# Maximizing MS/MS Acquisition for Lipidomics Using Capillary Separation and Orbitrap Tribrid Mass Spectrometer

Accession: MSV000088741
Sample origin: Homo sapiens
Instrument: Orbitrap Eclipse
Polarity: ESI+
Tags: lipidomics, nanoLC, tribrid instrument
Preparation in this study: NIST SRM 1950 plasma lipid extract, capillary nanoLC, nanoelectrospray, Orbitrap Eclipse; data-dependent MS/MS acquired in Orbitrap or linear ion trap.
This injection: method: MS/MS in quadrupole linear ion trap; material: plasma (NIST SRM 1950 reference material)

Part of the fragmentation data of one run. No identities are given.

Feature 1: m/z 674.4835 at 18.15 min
mass;relative abundance
83.0090;167
125.1090;132
156.9910;152
184.0760;905
188.9171;201
196.2031;105
213.1561;477
227.0710;541
255.0390;107
383.2250;999
401.3320;554
469.3770;541
483.3800;612
639.4750;968

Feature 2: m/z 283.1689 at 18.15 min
mass;relative abundance
54.9600;153
55.9201;79
56.9551;143
69.0430;66
71.0510;90
81.0741;54
84.0820;68
88.0881;452
95.0910;42
123.1171;47
133.0740;481
134.0681;429
142.0511;862
143.0170;999

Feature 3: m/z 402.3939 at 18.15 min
mass;relative abundance
73.0240;102
91.0020;67
98.9560;978
149.0290;196
166.9650;132
221.0780;489
225.0480;999
227.0270;170
239.0741;531
295.1490;549
298.9821;241
313.1341;171
345.1251;99
346.1801;532

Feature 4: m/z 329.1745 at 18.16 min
mass;relative abundance
56.9541;833
99.0290;999
109.0670;114
133.0990;183
159.0820;636
173.0260;335
187.0471;94
216.9821;252
222.1680;106
255.1870;305
269.2160;140
273.1050;519
301.2291;186
311.1931;273

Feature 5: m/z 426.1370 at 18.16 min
mass;relative abundance
57.0860;431
85.0291;529
88.0950;960
95.0060;409
101.0611;755
123.0730;532
228.8960;999
270.8671;684
314.1880;478
348.9890;457
356.0741;674
370.0691;747
383.7010;507
408.3590;591

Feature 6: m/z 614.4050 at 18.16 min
mass;relative abundance
89.0500;407
95.0761;124
119.1100;999
133.1201;395
135.0260;73
177.1720;157
299.1110;134
355.2120;127
357.1690;105
359.0811;87
415.2511;141
439.3920;308
439.8910;82
596.3970;76

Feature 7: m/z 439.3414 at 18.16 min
mass;relative abundance
67.0641;999
69.0581;213
71.0170;189
81.0530;605
85.0660;495
95.0770;881
97.0880;206
109.1001;307
112.9891;221
123.1230;315
131.0741;291
327.2030;173
379.3300;821
383.0750;271

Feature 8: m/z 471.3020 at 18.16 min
mass;relative abundance
83.1050;34
95.1070;62
102.0331;43
105.0900;37
123.1170;25
132.9511;21
215.0621;21
287.1841;27
313.2310;32
359.1810;199
415.2850;999
418.2820;21
453.3470;137
454.2601;26

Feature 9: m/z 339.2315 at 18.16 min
mass;relative abundance
56.9571;58
69.0070;36
71.0301;39
83.0141;41
84.0620;113
85.0990;18
95.0871;25
97.0840;31
102.0841;534
111.0171;20
133.0690;64
134.0010;50
283.2560;999
284.1310;88

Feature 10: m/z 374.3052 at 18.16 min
mass;relative abundance
57.0340;785
68.9690;455
70.9860;369
81.0631;439
83.0400;824
95.0470;513
111.0770;638
135.0730;399
202.1090;423
213.2330;783
247.2020;515
265.2480;999
288.0330;449
339.3280;395

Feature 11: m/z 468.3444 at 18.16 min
mass;relative abundance
57.0010;25
61.9901;96
71.0181;35
75.0790;30
85.1180;43
102.1060;27
104.0431;33
123.1031;37
184.0830;70
311.3250;250
328.3380;148
368.3281;999
412.3600;33
425.3770;42

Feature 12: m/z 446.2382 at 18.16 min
mass;relative abundance
73.0310;249
90.9801;176
99.0981;999
102.0620;176
149.0180;149
167.0360;147
203.1090;206
204.0771;192
204.9820;133
285.1951;171
335.1730;149
342.1700;185
359.0360;331
359.9980;679

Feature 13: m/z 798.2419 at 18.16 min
mass;relative abundance
81.0731;190
95.0501;209
109.1201;173
121.0401;187
168.0570;237
184.1100;283
194.0800;155
196.0711;186
261.1660;214
278.2600;999
294.2840;652
304.3330;759
322.2010;758
782.2970;238

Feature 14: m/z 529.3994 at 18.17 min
mass;relative abundance
59.9440;15
184.0780;999
258.0601;29
292.1601;14
346.3470;29
452.3400;12
511.4141;189

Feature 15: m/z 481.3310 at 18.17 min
mass;relative abundance
56.8980;302
253.0630;183
257.0861;297
295.0941;693
309.2061;519
351.2040;740
365.3120;311
369.1910;196
379.2610;337
407.3170;334
421.3411;999
425.2860;421
435.2950;195
453.3340;260

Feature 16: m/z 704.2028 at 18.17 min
mass;relative abundance
95.1250;49
98.0860;23
109.0780;33
110.0300;51
123.1411;24
124.9960;21
183.1720;55
184.1691;999
185.1090;250
208.1280;30
209.2370;40
226.0860;31
227.2110;56
479.1860;36

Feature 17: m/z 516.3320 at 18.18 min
mass;relative abundance
58.9890;55
59.9831;204
74.0500;111
85.0500;77
102.1320;999
119.0351;263
386.1051;60
401.2501;576
404.1760;81
457.2810;537
457.7390;73
460.1910;238
498.3040;69
516.3381;405

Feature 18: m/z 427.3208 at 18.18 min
mass;relative abundance
57.0331;98
71.1031;152
81.0790;32
95.1340;18
111.1520;19
121.1510;110
139.1550;297
149.0410;27
157.0990;21
167.1001;21
185.1241;303
203.1340;999
221.1691;28
239.1790;35

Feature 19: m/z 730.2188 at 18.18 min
mass;relative abundance
83.0530;95
95.1010;135
107.1210;67
109.1490;114
121.1110;68
135.0560;64
184.0240;200
209.1921;83
234.2681;93
252.1691;999
475.8700;104
476.2000;51
520.0891;113
547.4110;53

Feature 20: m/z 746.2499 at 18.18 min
mass;relative abundance
81.0810;105
83.0230;181
95.0651;372
96.1320;128
109.1390;202
110.0751;121
111.9920;82
123.1480;202
137.0871;74
184.0860;270
240.0840;72
269.2210;178
282.1760;279
283.3010;999

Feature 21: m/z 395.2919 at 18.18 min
mass;relative abundance
56.9390;241
69.0560;478
71.0330;211
82.9861;352
95.0611;237
97.1290;228
101.0300;157
109.0910;253
123.0760;268
152.0761;160
202.1020;172
339.3410;192
340.1771;999
378.1400;223

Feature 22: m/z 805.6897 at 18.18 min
mass;relative abundance
90.0160;145
184.0250;603
213.1900;139
351.1100;114
359.2461;117
368.0041;149
379.3481;129
449.5020;999
479.1310;174
490.7170;114
542.2590;109
573.5621;120
622.4180;103
788.8030;106

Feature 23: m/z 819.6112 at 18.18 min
mass;relative abundance
81.0280;301
100.1101;246
123.0890;332
141.1111;205
184.0151;465
201.0530;254
262.1861;300
280.1350;875
280.8640;248
306.3490;418
363.2680;202
379.2920;999
463.2531;679
479.2060;775

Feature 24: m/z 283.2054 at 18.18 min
mass;relative abundance
55.0041;115
57.0410;52
69.0310;28
71.0890;33
83.0510;25
85.0430;18
88.1220;381
95.0700;19
97.0600;24
109.0731;18
121.1431;25
133.0220;93
142.0811;999
265.0980;17

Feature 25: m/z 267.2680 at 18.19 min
mass;relative abundance
54.9670;254
56.9411;999
69.0120;221
70.9070;199
80.9680;254
83.0011;254
85.0130;310
95.0580;574
109.0600;440
121.0811;207
123.0331;314
151.0571;239
211.1530;269
249.0320;270

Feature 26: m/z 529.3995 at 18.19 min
mass;relative abundance
74.0110;692
86.0770;53
88.1151;82
104.1161;758
183.9971;999
185.0280;278
341.2061;46
345.2401;29
347.3000;35
369.2780;54
400.8820;25
401.2730;553
457.3550;438
512.4771;257

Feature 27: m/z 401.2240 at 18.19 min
mass;relative abundance
57.0220;28
289.1800;170
345.1780;999

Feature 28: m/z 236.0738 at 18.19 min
mass;relative abundance
55.9361;142
56.9410;372
57.8980;142
58.9910;54
76.9650;105
95.0130;429
105.0331;150
124.0230;47
140.9861;523
158.9840;49
179.0680;147
180.0780;381
218.1230;77
219.0000;999

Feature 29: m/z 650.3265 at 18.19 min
mass;relative abundance
71.0641;18
104.0121;19
159.0000;134
159.9660;19
184.1210;147
184.8590;10
314.3160;393
314.7820;17
315.3680;999
340.3670;20
358.8411;13
382.7771;13
551.1151;11
591.4850;34

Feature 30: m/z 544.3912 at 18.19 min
mass;relative abundance
86.0300;11
87.9771;999
89.0470;200
102.0900;31
104.1320;72
105.0121;22
184.0970;85
401.2711;19
402.2130;45
443.1731;11
458.4840;50
486.2730;30
489.4490;53
527.4020;19

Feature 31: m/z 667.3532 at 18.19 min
mass;relative abundance
80.9020;66
123.1401;52
184.0741;106
210.2241;70
314.3040;364
315.3051;999
326.4061;67
476.2860;52
489.4850;54
570.4660;134
597.6570;82
608.5291;61
650.5460;113
651.3330;470

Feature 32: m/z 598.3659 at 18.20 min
mass;relative abundance
123.0801;23
139.0711;24
142.0611;45
184.1971;12
340.4100;33
345.1931;53
401.2401;999
457.3120;550
457.9630;24
482.3000;11

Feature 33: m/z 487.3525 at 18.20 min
mass;relative abundance
56.9350;44
59.9740;46
61.9830;48
95.0851;67
121.0961;42
123.0750;43
147.0110;54
149.1940;40
318.9870;64
341.3250;67
346.2541;999
375.1391;114
431.3321;98
469.3630;89

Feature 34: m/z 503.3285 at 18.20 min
mass;relative abundance
88.1031;59
120.9451;21
167.0551;24
299.0530;51
335.1550;69
354.3680;455
355.0940;22
359.0420;20
391.2250;999
402.2361;72
414.9680;27
447.3070;911
458.3450;80
485.4740;25

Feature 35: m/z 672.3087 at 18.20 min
mass;relative abundance
102.1180;999
112.9920;401
133.1540;629
184.0620;662
313.1720;495
339.3160;595
340.3571;578
354.9470;381
356.8820;473
489.2730;480
490.3800;397
535.3911;489
551.0010;640
613.3260;416

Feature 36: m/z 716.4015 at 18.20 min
mass;relative abundance
80.8981;64
83.0530;48
111.0630;40
119.0960;999
121.1250;43
128.9960;40
132.9920;73
170.9140;34
184.0470;304
238.1880;89
271.1040;92
303.0760;113
417.4460;66
699.3320;34

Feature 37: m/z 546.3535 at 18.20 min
mass;relative abundance
71.0170;36
86.0670;90
89.0301;180
90.0400;69
104.1221;737
133.0810;55
146.9561;97
159.0240;176
184.0851;339
341.3350;76
403.1801;54
409.3850;154
487.3300;999
528.4481;96

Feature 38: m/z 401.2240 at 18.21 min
mass;relative abundance
73.0411;66
99.0431;494
148.9581;106
167.0060;91
221.0820;274
225.0190;565
227.0250;80
239.0361;359
290.1220;129
295.1081;323
299.0060;168
313.1180;118
345.1280;201
346.1830;999

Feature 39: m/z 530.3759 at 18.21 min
mass;relative abundance
59.9950;25
74.0281;633
95.1010;27
104.1031;772
105.0620;212
184.1411;999
185.0500;294
341.2220;46
347.3790;42
355.2880;65
369.2900;64
401.2420;588
457.3640;418
512.4490;242

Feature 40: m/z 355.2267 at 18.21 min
mass;relative abundance
56.9551;148
69.0760;56
71.0471;52
73.0191;324
81.0590;58
83.0700;63
90.9520;308
95.0800;77
109.0810;80
123.0490;61
268.9471;79
285.0050;490
299.1711;127
355.2241;999

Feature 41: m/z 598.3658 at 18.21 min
mass;relative abundance
81.0590;65
84.9550;92
123.0101;146
142.1111;70
184.1550;300
216.0250;94
298.1530;189
301.1030;81
401.2970;729
402.2440;999
457.2910;344
458.2600;836
499.0540;78
581.5530;176

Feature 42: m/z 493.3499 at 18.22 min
mass;relative abundance
81.0640;113
84.9831;75
88.0480;61
95.0580;57
104.1251;634
109.0421;69
123.0731;95
135.1400;58
165.1070;87
184.0741;999
283.2920;79
353.2501;56
458.3380;56
476.3580;209

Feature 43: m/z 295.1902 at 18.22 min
mass;relative abundance
56.8970;55
69.1020;36
72.9840;101
81.0540;42
83.0990;36
85.0880;26
91.0871;323
95.0780;56
97.0871;33
109.0500;52
123.0340;38
225.0850;999
226.9601;166
277.2430;29

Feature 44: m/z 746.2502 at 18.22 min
mass;relative abundance
84.9700;53
98.0840;50
140.0891;66
182.1510;86
183.9810;151
224.1661;91
252.0990;86
266.3091;999
475.7530;130
476.2730;50
487.4110;40
519.8561;195
565.4131;54
730.5231;65

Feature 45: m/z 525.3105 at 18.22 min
mass;relative abundance
59.9680;15
86.0530;51
105.1451;184
123.1420;14
124.9391;16
184.1030;999
185.0760;285
258.0490;21
342.3351;35
448.3670;14
465.2340;18
469.3380;16
507.3911;211
507.9370;14

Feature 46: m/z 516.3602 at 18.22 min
mass;relative abundance
59.9830;98
74.0771;63
85.0950;100
88.1170;53
102.0441;999
119.1330;265
202.8880;46
386.1371;56
401.2810;288
404.3260;35
442.3130;227
457.2510;228
460.3010;230
498.4211;88

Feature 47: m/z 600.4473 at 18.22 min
mass;relative abundance
67.0430;59
85.0400;54
88.9820;34
95.0960;165
113.0160;39
133.1680;42
141.0271;42
239.2240;36
314.2841;536
327.1660;324
340.2730;37
425.3370;657
453.4011;999
459.2660;33

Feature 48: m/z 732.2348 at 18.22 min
mass;relative abundance
66.9570;110
81.0300;150
95.0550;224
97.1280;265
109.0640;390
123.0670;181
125.9581;106
184.0820;999
210.1260;344
236.0600;328
250.0621;118
254.2170;609
268.1960;201
453.9590;102

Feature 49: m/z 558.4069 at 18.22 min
mass;relative abundance
58.9740;56
59.9440;55
73.9671;65
86.0770;57
87.9830;68
88.9241;54
102.0971;999
104.1360;252
227.2030;98
305.1160;70
460.3730;65
465.3130;82
487.2570;54
525.4031;65

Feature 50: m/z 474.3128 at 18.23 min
mass;relative abundance
67.0411;29
81.0791;25
95.1320;28
119.1160;43
187.1220;37
325.2711;185
327.3300;123
345.1170;31
362.1440;22
401.2810;999
418.2701;21
439.3690;156
456.9260;37
457.3590;500

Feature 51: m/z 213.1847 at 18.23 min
mass;relative abundance
56.9671;999
69.0151;502
83.0970;81
95.0230;41
109.0010;68
111.0490;87
121.0441;54
125.0680;50
129.0691;61
142.9391;60
145.1151;65
157.1410;167
171.0041;88
195.0320;74

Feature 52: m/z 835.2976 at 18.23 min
mass;relative abundance
71.0080;267
80.9790;548
95.0200;347
97.0770;193
98.9950;482
109.1150;269
123.0581;218
184.0670;223
241.1700;999
298.9250;206
301.0681;276
355.0180;215
357.1440;216
479.2890;420

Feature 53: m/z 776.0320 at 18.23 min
mass;relative abundance
252.2000;999
254.2770;253
280.2660;296
298.2561;593
384.7390;348
426.8090;714
468.7550;389
483.8540;252
511.0630;521
514.7670;297
542.9390;580
578.9580;357
605.8901;315
715.9070;470

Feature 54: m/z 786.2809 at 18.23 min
mass;relative abundance
81.0800;241
95.9870;109
141.1560;272
168.2021;276
169.0381;121
184.0280;999
184.9200;118
264.2690;127
290.2810;276
291.3060;510
308.2461;443
309.2560;878
340.2410;98
769.7241;103

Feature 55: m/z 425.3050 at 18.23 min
mass;relative abundance
56.9580;248
66.9971;253
71.0640;109
80.9751;119
85.0810;138
95.0380;204
97.1340;132
203.1690;138
245.1330;126
313.2980;245
341.2690;129
369.2711;999
389.3421;111
397.4200;208

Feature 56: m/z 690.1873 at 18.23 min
mass;relative abundance
66.9560;124
80.9700;205
83.0670;107
95.1291;999
97.9881;115
100.0970;68
109.0971;381
151.1770;134
168.1370;86
184.0311;359
194.1800;519
212.1750;939
230.1690;143
592.6061;64

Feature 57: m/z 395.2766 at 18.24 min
mass;relative abundance
56.9260;183
68.9771;165
71.0701;89
83.0861;156
95.0791;128
97.0780;121
109.1200;182
111.1080;123
123.0860;124
227.1730;128
283.0951;333
339.2791;999
377.3130;62
395.2730;920

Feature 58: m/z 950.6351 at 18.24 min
mass;relative abundance
84.9530;147
219.1811;227
221.1250;406
259.1190;388
277.1870;131
415.1551;379
471.3620;164
527.2441;254
543.2510;999
599.4111;729
691.5050;788
709.4330;377
747.4821;350
803.5590;175

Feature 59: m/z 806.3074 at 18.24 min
mass;relative abundance
80.9801;251
83.0050;166
95.0580;150
97.9730;134
183.9710;999
267.2520;164
272.9530;118
479.1810;118
490.1041;149
491.0750;115
691.1990;176
692.4490;114
771.4430;121
789.2980;189

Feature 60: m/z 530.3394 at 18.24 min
mass;relative abundance
74.0441;164
88.0980;33
104.1141;658
105.0700;238
184.0470;999
185.0661;275
258.0030;25
341.1950;26
347.2870;34
355.3510;25
369.0710;32
401.2460;184
457.3730;136
512.4360;271
